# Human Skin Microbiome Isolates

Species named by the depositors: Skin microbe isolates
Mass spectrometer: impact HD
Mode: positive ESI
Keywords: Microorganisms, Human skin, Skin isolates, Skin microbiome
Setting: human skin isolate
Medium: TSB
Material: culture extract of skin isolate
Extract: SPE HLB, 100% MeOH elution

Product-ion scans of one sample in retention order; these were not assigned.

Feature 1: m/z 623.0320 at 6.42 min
dominant, over 70%: m/z 540.004 / 623.032
major, 30 to 70%: m/z 477.985 / 558.014
minor, 10 to 30%: m/z 331.945 / 393.964 / 413.971 / 415.966 / 455.984 / 475.990
trace, up to 10%: m/z 269.922 / 287.935 / 289.931 / 290.916 / 329.948 / 333.940 / 351.952 / 353.947 / 373.956 / 395.960 / 457.977 / 541.006

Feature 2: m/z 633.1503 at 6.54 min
dominant, over 70%: m/z 633.150
trace, up to 10%: m/z 225.044 / 226.025 / 284.996 / 285.994 / 286.997 / 299.051 / 356.060 / 357.061 / 358.057 / 360.019 / 373.092

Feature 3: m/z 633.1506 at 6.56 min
dominant, over 70%: m/z 633.149
trace, up to 10%: m/z 207.013 / 223.046 / 224.046 / 225.030 / 282.036 / 284.998 / 286.995 / 299.050 / 300.054 / 301.047 / 302.051 / 355.061 / 356.059 / 357.060 / 358.062 / 359.021 / 359.060 / 360.025 / 361.015 / 371.090 / 373.094

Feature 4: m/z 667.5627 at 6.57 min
dominant, over 70%: m/z 115.058
major, 30 to 70%: m/z 351.293 / 369.303 / 667.562
minor, 10 to 30%: m/z 116.041 / 333.282 / 352.280 / 353.289 / 370.308
trace, up to 10%: m/z 70.028 / 114.026 / 133.070 / 159.052 / 237.204 / 283.249 / 309.263 / 311.280 / 334.279 / 387.319 / 388.312 / 495.435 / 664.446

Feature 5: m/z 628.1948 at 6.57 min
dominant, over 70%: m/z 355.061
major, 30 to 70%: m/z 223.046 / 225.027 / 284.997 / 299.049 / 356.063
minor, 10 to 30%: m/z 73.012 / 167.033 / 266.986 / 281.038 / 285.997 / 300.050 / 357.058 / 359.019 / 371.093
trace, up to 10%: m/z 149.020 / 224.048 / 282.040 / 286.994 / 341.011 / 360.019 / 361.015

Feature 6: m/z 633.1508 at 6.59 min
dominant, over 70%: m/z 633.150
trace, up to 10%: m/z 73.009 / 223.047 / 224.050 / 225.040 / 226.025 / 227.021 / 283.034 / 284.998 / 285.998 / 286.995 / 299.050 / 300.052 / 301.047 / 355.063 / 356.063 / 357.058 / 358.057 / 359.020 / 360.018 / 361.023 / 371.093

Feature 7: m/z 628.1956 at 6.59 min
dominant, over 70%: m/z 355.061
major, 30 to 70%: m/z 223.046 / 284.997 / 299.051 / 356.061 / 359.019
minor, 10 to 30%: m/z 73.012 / 167.033 / 224.047 / 225.027 / 266.986 / 281.040 / 286.995 / 300.048 / 301.047 / 357.059 / 360.019 / 371.094
trace, up to 10%: m/z 207.013 / 226.026 / 341.009 / 429.084

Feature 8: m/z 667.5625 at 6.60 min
dominant, over 70%: m/z 115.058
major, 30 to 70%: m/z 351.291 / 369.304 / 667.565
minor, 10 to 30%: m/z 116.042 / 283.250 / 333.280 / 352.283 / 353.275 / 370.307
trace, up to 10%: m/z 83.051 / 97.070 / 113.044 / 133.073 / 159.055 / 237.204 / 309.266 / 311.284 / 387.315 / 495.436 / 496.444 / 664.434

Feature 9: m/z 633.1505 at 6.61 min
dominant, over 70%: m/z 633.150
minor, 10 to 30%: m/z 357.059
trace, up to 10%: m/z 149.018 / 207.012 / 223.048 / 224.049 / 225.029 / 226.030 / 227.026 / 268.984 / 283.035 / 284.994 / 285.997 / 286.995 / 299.052 / 301.050 / 355.061 / 356.065 / 358.055 / 359.056 / 361.018 / 373.093

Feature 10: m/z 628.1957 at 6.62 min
dominant, over 70%: m/z 355.059
major, 30 to 70%: m/z 223.046 / 284.997 / 299.051 / 356.062
minor, 10 to 30%: m/z 73.012 / 167.032 / 224.047 / 225.025 / 266.987 / 281.035 / 285.997 / 300.051 / 301.050 / 341.010 / 357.059 / 359.023 / 360.020 / 625.032
trace, up to 10%: m/z 371.093 / 372.090 / 625.290

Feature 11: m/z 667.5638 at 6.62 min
dominant, over 70%: m/z 115.058
major, 30 to 70%: m/z 351.291 / 352.280 / 369.302 / 667.562
minor, 10 to 30%: m/z 116.042 / 311.287 / 333.282 / 353.284 / 664.442 / 664.938
trace, up to 10%: m/z 133.072 / 159.053 / 237.205 / 283.246 / 334.287 / 354.277 / 370.301 / 387.314 / 473.268 / 495.265 / 495.434

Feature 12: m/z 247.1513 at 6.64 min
dominant, over 70%: m/z 124.060
minor, 10 to 30%: m/z 120.053 / 148.061 / 154.051 / 165.090
trace, up to 10%: m/z 83.028 / 98.029 / 103.025 / 107.030 / 125.062 / 153.045 / 189.092 / 245.111

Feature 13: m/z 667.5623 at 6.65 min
dominant, over 70%: m/z 115.058
major, 30 to 70%: m/z 351.292 / 352.280 / 369.301 / 667.565
minor, 10 to 30%: m/z 116.043 / 116.060 / 283.252 / 333.282 / 370.306 / 664.442
trace, up to 10%: m/z 133.069 / 237.204 / 254.227 / 311.282 / 312.289 / 353.282 / 387.318 / 622.029 / 664.935 / 665.296 / 665.430

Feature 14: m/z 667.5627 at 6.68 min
dominant, over 70%: m/z 115.058 / 351.291 / 667.562
major, 30 to 70%: m/z 352.280 / 369.305
minor, 10 to 30%: m/z 116.042 / 116.060 / 133.070 / 283.252 / 333.280 / 370.306
trace, up to 10%: m/z 64.941 / 70.030 / 141.041 / 159.052 / 237.205 / 311.283 / 312.284 / 353.269 / 523.473 / 664.431 / 665.441

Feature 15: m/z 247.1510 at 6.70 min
dominant, over 70%: m/z 124.060
major, 30 to 70%: m/z 148.063
minor, 10 to 30%: m/z 120.051
trace, up to 10%: m/z 83.028 / 98.027 / 103.023 / 107.030 / 121.055 / 125.042 / 125.063 / 126.050 / 153.045 / 154.050 / 165.092 / 172.093

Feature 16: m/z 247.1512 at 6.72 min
dominant, over 70%: m/z 124.059
minor, 10 to 30%: m/z 120.053 / 148.063 / 165.092
trace, up to 10%: m/z 65.997 / 70.028 / 83.027 / 107.030 / 125.063 / 137.042 / 149.061 / 153.041 / 154.050 / 189.095

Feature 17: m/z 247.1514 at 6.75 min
dominant, over 70%: m/z 124.059
major, 30 to 70%: m/z 148.062
minor, 10 to 30%: m/z 107.032 / 120.052 / 154.048 / 165.091
trace, up to 10%: m/z 70.029 / 83.026 / 103.024 / 125.064 / 149.065 / 153.042 / 245.117

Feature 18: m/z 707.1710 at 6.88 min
dominant, over 70%: m/z 707.170
minor, 10 to 30%: m/z 355.061 / 357.057 / 537.486
trace, up to 10%: m/z 73.012 / 223.045 / 225.026 / 226.022 / 284.996 / 285.998 / 286.998 / 299.050 / 299.246 / 300.050 / 301.050 / 356.061 / 358.058 / 359.023 / 360.024 / 361.012 / 431.083 / 538.493

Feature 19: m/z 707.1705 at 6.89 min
dominant, over 70%: m/z 707.171
minor, 10 to 30%: m/z 357.060
trace, up to 10%: m/z 149.020 / 223.046 / 225.042 / 284.997 / 285.997 / 286.995 / 299.049 / 299.246 / 301.049 / 355.062 / 356.061 / 358.061 / 359.020 / 360.018 / 361.022 / 371.093 / 373.090 / 429.087 / 537.487 / 538.490

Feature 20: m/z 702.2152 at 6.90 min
dominant, over 70%: m/z 355.061
major, 30 to 70%: m/z 223.045 / 284.997 / 299.051 / 356.062 / 359.020
minor, 10 to 30%: m/z 225.026 / 281.038 / 300.051 / 341.008 / 357.059 / 360.019 / 361.016 / 371.094 / 429.083 / 430.082
trace, up to 10%: m/z 167.032 / 266.983 / 285.996 / 297.071 / 372.092 / 373.089

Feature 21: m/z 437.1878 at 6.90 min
dominant, over 70%: m/z 437.188
minor, 10 to 30%: m/z 229.137
trace, up to 10%: m/z 183.129 / 435.222

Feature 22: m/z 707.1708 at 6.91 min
dominant, over 70%: m/z 707.171
minor, 10 to 30%: m/z 357.060
trace, up to 10%: m/z 149.020 / 223.046 / 224.048 / 225.030 / 284.997 / 285.997 / 286.993 / 299.050 / 299.247 / 300.051 / 301.048 / 355.061 / 356.061 / 358.059 / 359.019 / 360.020 / 361.016 / 373.091 / 431.082 / 537.485

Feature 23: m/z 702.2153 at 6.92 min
dominant, over 70%: m/z 355.061
major, 30 to 70%: m/z 223.046 / 284.997 / 299.051 / 356.061 / 359.021
minor, 10 to 30%: m/z 149.021 / 224.048 / 225.025 / 281.037 / 297.069 / 300.047 / 341.011 / 357.060 / 360.021 / 371.093 / 372.094 / 429.083
trace, up to 10%: m/z 266.986 / 285.998 / 361.016 / 430.082

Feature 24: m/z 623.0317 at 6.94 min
dominant, over 70%: m/z 540.004 / 623.031
major, 30 to 70%: m/z 477.985 / 558.014
minor, 10 to 30%: m/z 331.944 / 351.950 / 393.963 / 413.970 / 415.967 / 455.982 / 475.990 / 541.007
trace, up to 10%: m/z 269.923 / 287.935 / 289.931 / 290.915 / 353.946 / 373.959 / 395.957 / 457.978 / 478.982 / 559.021

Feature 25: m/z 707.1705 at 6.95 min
dominant, over 70%: m/z 707.171
minor, 10 to 30%: m/z 357.058
trace, up to 10%: m/z 223.046 / 224.046 / 225.032 / 283.037 / 284.999 / 286.997 / 299.050 / 300.051 / 301.047 / 355.061 / 356.062 / 358.057 / 359.021 / 360.019 / 361.017 / 362.019 / 373.086 / 430.082 / 431.084 / 537.487

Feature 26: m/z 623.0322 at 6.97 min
dominant, over 70%: m/z 540.004 / 623.032
major, 30 to 70%: m/z 477.986 / 558.015
minor, 10 to 30%: m/z 331.945 / 393.964 / 413.971 / 415.968 / 455.982 / 475.990
trace, up to 10%: m/z 269.922 / 287.936 / 289.931 / 290.915 / 291.928 / 329.949 / 333.938 / 351.952 / 353.946 / 373.956 / 457.977 / 541.007

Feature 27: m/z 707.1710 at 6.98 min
dominant, over 70%: m/z 707.172
major, 30 to 70%: m/z 537.486
minor, 10 to 30%: m/z 538.489
trace, up to 10%: m/z 194.984 / 224.050 / 225.049 / 284.997 / 299.053 / 299.246 / 333.807 / 355.063 / 356.058 / 357.061 / 361.013 / 443.306 / 523.471 / 704.567 / 705.366

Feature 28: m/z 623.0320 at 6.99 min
dominant, over 70%: m/z 540.004 / 623.032
major, 30 to 70%: m/z 477.985 / 558.015
minor, 10 to 30%: m/z 331.943 / 393.963 / 413.971 / 415.967 / 455.984 / 475.990
trace, up to 10%: m/z 269.923 / 287.936 / 289.931 / 290.915 / 291.925 / 329.949 / 333.938 / 351.950 / 353.947 / 395.959 / 457.979 / 541.008

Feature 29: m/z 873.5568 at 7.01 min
dominant, over 70%: m/z 873.560
trace, up to 10%: m/z 274.953 / 299.252 / 573.221 / 617.311 / 659.358

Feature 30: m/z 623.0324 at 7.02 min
dominant, over 70%: m/z 540.004 / 623.032
major, 30 to 70%: m/z 477.986 / 558.015
minor, 10 to 30%: m/z 331.944 / 351.951 / 393.963 / 413.971 / 415.967 / 455.982 / 475.989
trace, up to 10%: m/z 125.964 / 269.923 / 287.934 / 289.931 / 290.915 / 291.926 / 333.942 / 353.947 / 395.960 / 457.978 / 541.008

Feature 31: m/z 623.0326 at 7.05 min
dominant, over 70%: m/z 540.005 / 623.031
major, 30 to 70%: m/z 477.986 / 558.016
minor, 10 to 30%: m/z 331.944 / 393.964 / 413.971 / 415.967 / 455.983 / 475.991
trace, up to 10%: m/z 125.964 / 269.923 / 287.935 / 289.931 / 291.927 / 333.939 / 351.950 / 353.946 / 373.957 / 395.960 / 457.981 / 541.008

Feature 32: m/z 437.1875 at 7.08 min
dominant, over 70%: m/z 437.189
trace, up to 10%: m/z 178.984 / 211.125 / 229.141 / 326.202

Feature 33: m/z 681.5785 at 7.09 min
dominant, over 70%: m/z 115.058 / 369.304
major, 30 to 70%: m/z 351.290 / 681.577
minor, 10 to 30%: m/z 116.044 / 133.069 / 237.205 / 333.282 / 352.277 / 370.302 / 387.315 / 495.262 / 551.330
trace, up to 10%: m/z 70.029 / 159.056 / 284.800 / 353.283 / 437.190 / 439.186 / 496.256 / 607.400 / 679.451

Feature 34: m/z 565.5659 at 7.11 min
dominant, over 70%: m/z 282.267 / 310.299
minor, 10 to 30%: m/z 281.282 / 283.272 / 299.294 / 309.317 / 311.300 / 327.325 / 563.428
trace, up to 10%: m/z 80.913 / 82.911 / 251.081 / 284.285 / 299.246 / 300.293 / 312.319

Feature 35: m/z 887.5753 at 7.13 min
dominant, over 70%: m/z 887.573
trace, up to 10%: m/z 194.982 / 284.800 / 645.350 / 646.343 / 673.384 / 717.473

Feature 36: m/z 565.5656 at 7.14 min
dominant, over 70%: m/z 282.267 / 310.299
minor, 10 to 30%: m/z 281.281 / 283.270 / 299.294 / 309.314 / 311.300 / 327.326
trace, up to 10%: m/z 123.090 / 135.089 / 267.251 / 271.208 / 284.277 / 299.243 / 300.294 / 312.314 / 325.261 / 328.330 / 563.271 / 563.429 / 565.561

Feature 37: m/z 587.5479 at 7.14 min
dominant, over 70%: m/z 587.547
trace, up to 10%: m/z 291.183 / 299.245 / 437.186 / 475.998 / 558.012 / 584.276 / 585.282 / 585.436 / 586.043

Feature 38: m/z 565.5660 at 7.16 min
dominant, over 70%: m/z 282.266 / 310.300
minor, 10 to 30%: m/z 281.281 / 283.270 / 299.292 / 309.314 / 311.301 / 327.328
trace, up to 10%: m/z 265.164 / 284.276 / 299.246 / 300.296 / 312.307 / 328.332 / 563.383 / 563.431 / 565.560

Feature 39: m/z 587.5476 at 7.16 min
dominant, over 70%: m/z 587.549
trace, up to 10%: m/z 80.915 / 95.053 / 141.100 / 190.879 / 291.177 / 292.184 / 299.243 / 437.187 / 558.019 / 585.433 / 586.043

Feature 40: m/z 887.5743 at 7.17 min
dominant, over 70%: m/z 887.575
trace, up to 10%: m/z 127.008 / 194.982 / 631.331 / 632.338 / 645.347 / 659.350

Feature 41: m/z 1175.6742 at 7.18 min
dominant, over 70%: m/z 1175.675
trace, up to 10%: m/z 314.192 / 340.220 / 358.233 / 385.220 / 481.287 / 499.306 / 500.302 / 543.353 / 699.451 / 724.465 / 741.457 / 742.465 / 770.467 / 927.564 / 1084.651 / 1103.639 / 1126.696 / 1127.707 / 1154.696 / 1171.721 / 1172.720

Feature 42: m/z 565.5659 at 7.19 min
dominant, over 70%: m/z 282.266 / 310.300
minor, 10 to 30%: m/z 283.271 / 299.292 / 309.312 / 311.302 / 327.327
trace, up to 10%: m/z 190.881 / 281.281 / 284.277 / 299.247 / 300.297 / 312.312 / 328.327 / 563.424 / 565.569

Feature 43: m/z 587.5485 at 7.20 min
dominant, over 70%: m/z 587.547
trace, up to 10%: m/z 107.937 / 184.867 / 237.093 / 251.118 / 291.183 / 299.247 / 347.211 / 437.185 / 438.193 / 531.242 / 558.010 / 585.468

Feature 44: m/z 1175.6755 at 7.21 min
dominant, over 70%: m/z 1175.673
trace, up to 10%: m/z 172.108 / 314.183 / 339.225 / 357.228 / 385.224 / 499.298 / 556.358 / 557.355 / 570.322 / 742.466 / 941.590 / 942.588 / 1055.645 / 1083.667 / 1084.659 / 1126.701 / 1127.714 / 1154.695 / 1155.694 / 1171.724 / 1172.715

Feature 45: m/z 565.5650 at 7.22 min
dominant, over 70%: m/z 282.266 / 310.299
minor, 10 to 30%: m/z 281.282 / 283.268 / 299.296 / 309.314 / 311.302 / 327.327
trace, up to 10%: m/z 284.279 / 299.245 / 300.294 / 312.310 / 328.329 / 563.428 / 565.566

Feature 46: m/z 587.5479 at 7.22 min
dominant, over 70%: m/z 587.549
trace, up to 10%: m/z 233.134 / 291.180 / 292.195 / 299.245 / 437.188 / 475.177 / 531.251 / 558.020 / 585.278 / 585.461 / 586.042

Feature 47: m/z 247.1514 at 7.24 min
dominant, over 70%: m/z 124.059
minor, 10 to 30%: m/z 107.030 / 148.062
trace, up to 10%: m/z 70.030 / 83.029 / 120.052 / 125.062 / 154.051 / 165.090 / 172.089 / 189.094

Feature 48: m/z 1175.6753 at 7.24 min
dominant, over 70%: m/z 1175.675
trace, up to 10%: m/z 339.222 / 357.232 / 385.222 / 386.228 / 499.292 / 500.292 / 543.348 / 556.351 / 741.470 / 742.468 / 770.457 / 941.592 / 969.588 / 1126.700 / 1127.721 / 1128.698 / 1154.694 / 1155.695 / 1171.721 / 1172.720 / 1173.732

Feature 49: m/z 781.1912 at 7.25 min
dominant, over 70%: m/z 781.190
minor, 10 to 30%: m/z 355.061 / 356.062 / 357.061
trace, up to 10%: m/z 149.021 / 167.033 / 184.053 / 223.046 / 224.047 / 284.997 / 286.993 / 299.049 / 300.051 / 301.047 / 358.058 / 359.018 / 360.023 / 361.017 / 371.093 / 373.090 / 430.085 / 431.082

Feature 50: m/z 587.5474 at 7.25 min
dominant, over 70%: m/z 587.547
trace, up to 10%: m/z 80.912 / 184.866 / 291.179 / 292.182 / 299.248 / 419.116 / 558.016 / 585.452

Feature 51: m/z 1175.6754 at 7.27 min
dominant, over 70%: m/z 1175.674
trace, up to 10%: m/z 154.097 / 357.231 / 358.233 / 367.217 / 385.226 / 386.230 / 499.298 / 500.302 / 556.361 / 557.363 / 584.352 / 699.418 / 741.475 / 742.464 / 941.591 / 1126.696 / 1127.700 / 1154.693 / 1155.700 / 1171.717 / 1172.721

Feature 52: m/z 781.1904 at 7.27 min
dominant, over 70%: m/z 781.191
minor, 10 to 30%: m/z 299.048 / 355.062 / 356.061 / 357.058
trace, up to 10%: m/z 149.020 / 184.053 / 223.046 / 284.995 / 285.998 / 300.048 / 301.047 / 358.058 / 359.020 / 360.020 / 361.017 / 371.092 / 372.096 / 373.091 / 429.081 / 430.083 / 431.079

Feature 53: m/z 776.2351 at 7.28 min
dominant, over 70%: m/z 355.061
major, 30 to 70%: m/z 223.046 / 299.049 / 356.061 / 359.019
minor, 10 to 30%: m/z 225.025 / 281.038 / 284.998 / 285.996 / 300.050 / 341.008 / 357.060 / 360.020 / 361.018 / 371.093 / 372.094 / 429.084 / 430.083
trace, up to 10%: m/z 266.985 / 297.068 / 301.047 / 373.084

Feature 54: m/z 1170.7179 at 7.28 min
dominant, over 70%: m/z 1170.720
major, 30 to 70%: m/z 741.463 / 1125.698 / 1153.695
minor, 10 to 30%: m/z 339.219 / 357.228 / 367.215 / 385.226 / 499.300 / 500.303 / 556.357 / 570.339 / 584.355 / 769.458 / 883.537 / 940.595 / 1082.653 / 1083.663 / 1107.690 / 1126.709 / 1127.707 / 1154.700

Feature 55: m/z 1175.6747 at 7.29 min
dominant, over 70%: m/z 1175.675
trace, up to 10%: m/z 314.184 / 339.215 / 357.230 / 358.235 / 367.216 / 385.228 / 386.228 / 499.300 / 500.306 / 741.469 / 742.477 / 941.590 / 942.604 / 1126.699 / 1127.693 / 1154.696 / 1155.699 / 1171.718 / 1172.730

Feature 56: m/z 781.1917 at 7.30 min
dominant, over 70%: m/z 781.191
minor, 10 to 30%: m/z 184.054 / 299.047 / 355.061 / 356.061 / 357.059
trace, up to 10%: m/z 167.033 / 223.047 / 224.049 / 225.028 / 285.995 / 286.999 / 300.049 / 301.049 / 341.006 / 359.021 / 360.021 / 361.020 / 371.095 / 372.094 / 430.085 / 431.084

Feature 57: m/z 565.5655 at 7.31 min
dominant, over 70%: m/z 282.267 / 310.300
minor, 10 to 30%: m/z 281.283 / 283.269 / 299.295 / 309.317 / 311.303 / 327.328
trace, up to 10%: m/z 284.275 / 285.274 / 299.249 / 300.299 / 312.311 / 328.328 / 563.423 / 565.574

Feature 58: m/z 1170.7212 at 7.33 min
dominant, over 70%: m/z 1170.726
major, 30 to 70%: m/z 741.467 / 1125.697
minor, 10 to 30%: m/z 357.229 / 385.222 / 499.300 / 538.352 / 556.358 / 557.360 / 698.433 / 742.468 / 769.457 / 926.576 / 940.587 / 941.600 / 1082.661 / 1083.657 / 1107.689 / 1126.702 / 1127.723 / 1153.703 / 1154.696

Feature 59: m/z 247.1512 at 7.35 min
dominant, over 70%: m/z 124.060
minor, 10 to 30%: m/z 148.063 / 165.091
trace, up to 10%: m/z 83.027 / 107.030 / 120.054 / 125.063 / 149.065 / 154.049

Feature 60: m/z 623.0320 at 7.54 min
dominant, over 70%: m/z 540.004 / 623.031
major, 30 to 70%: m/z 477.986 / 558.015
minor, 10 to 30%: m/z 331.943 / 393.963 / 413.972 / 415.967 / 455.982 / 475.990
trace, up to 10%: m/z 125.964 / 269.923 / 287.934 / 289.930 / 309.939 / 329.948 / 333.940 / 351.951 / 353.946 / 373.956 / 457.980 / 541.005
